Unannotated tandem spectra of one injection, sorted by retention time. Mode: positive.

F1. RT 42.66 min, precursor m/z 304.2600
mz,intensity
121.0595,10
163.1509,16
206.1521,29
211.0670,10
220.1939,22
229.1873,24
244.2044,24
247.2899,12
248.1434,43
249.2005,6
258.1860,100
260.0525,22
262.1440,37
274.1828,16
286.2957,21
287.2012,87

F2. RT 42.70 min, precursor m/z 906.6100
mz,intensity
291.0033,3
299.7830,23
439.0948,4
465.5071,4
482.4527,10
506.5786,9
619.4518,5
622.6387,27
623.6169,100
635.8055,5
668.4102,6
717.0645,5
743.6985,7
751.7108,11
789.0017,14
816.4852,13
828.2335,6
861.8600,14
871.7440,5
888.6541,30
889.7159,13

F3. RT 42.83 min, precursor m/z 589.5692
mz,intensity
306.2545,100
306.9836,2
309.3479,2
311.3415,4
370.2429,3
460.4182,4
531.3713,2
532.5002,3
553.4637,2
554.4476,2
571.5215,15
572.4596,6
573.5656,3

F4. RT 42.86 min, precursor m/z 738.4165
mz,intensity
191.1446,2
213.1267,11
530.2670,1
532.2829,1
548.2773,17
738.4155,100

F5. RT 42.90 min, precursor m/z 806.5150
mz,intensity
241.1724,9
370.1294,60
371.1514,8
588.3718,100
589.3705,26
806.5197,72

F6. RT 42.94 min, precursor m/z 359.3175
mz,intensity
123.0246,2
137.0518,4
163.1354,3
189.1718,2
203.1683,3
209.0714,7
217.1706,3
221.1133,4
223.0927,5
235.1203,27
249.1424,28
313.2551,100
315.0169,2
341.2474,45

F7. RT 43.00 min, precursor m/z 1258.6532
mz,intensity
680.5020,19
777.7097,19
914.9849,19
992.6549,10
1045.3016,69
1101.3124,23
1116.3224,33
1200.8903,100
1214.4280,23

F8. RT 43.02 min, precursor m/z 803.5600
mz,intensity
203.1025,7
204.1687,4
219.2059,100
220.1457,77
221.1404,21
405.3456,2
474.2042,6
504.0090,3
531.9650,2
559.4701,3
560.3646,3
561.2729,4
562.3875,9
585.3365,5
598.3790,3
617.4208,3
618.4871,3
730.5402,9
741.6932,2
747.4877,7
768.5216,7
783.2856,4
784.7554,6
785.9944,28
786.6609,35
792.3226,3

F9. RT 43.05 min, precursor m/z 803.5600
mz,intensity
203.2145,11
204.2090,4
219.1227,100
220.1313,78
221.1400,34
320.3661,3
331.2918,2
369.2576,2
415.9215,3
474.0558,3
505.1182,2
561.4042,2
562.5468,5
583.5880,2
597.3820,3
728.6277,2
729.9216,5
730.6226,11
744.0297,3
747.4193,6
766.5574,3
785.3949,14
786.5389,59

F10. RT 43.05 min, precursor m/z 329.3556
mz,intensity
98.9851,100
99.0272,54
174.9936,10
175.0170,10
176.9907,6
195.0378,8
268.2655,8
273.0359,4

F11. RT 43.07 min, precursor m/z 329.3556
mz,intensity
99.0667,18
174.9561,16
177.0492,3
231.0982,4
251.0108,40
252.9384,100
253.9290,6
257.2630,2
268.3264,10
269.2148,2
273.1335,15
311.2542,21
312.2246,3

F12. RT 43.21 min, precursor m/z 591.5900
mz,intensity
282.2677,69
293.3477,4
310.2366,100
573.5763,13
574.7196,3

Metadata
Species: Mus musculus
Acquired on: LTQ Orbitrap Velos
Preparation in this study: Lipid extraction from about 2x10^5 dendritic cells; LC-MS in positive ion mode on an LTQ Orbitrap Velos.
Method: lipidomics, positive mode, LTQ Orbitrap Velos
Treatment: West Nile virus wild type (WNV-NY)
Time: 24 h
Material: dendritic cells
Data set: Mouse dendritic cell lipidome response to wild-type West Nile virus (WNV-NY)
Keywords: omics, proteomics, West Nile virus
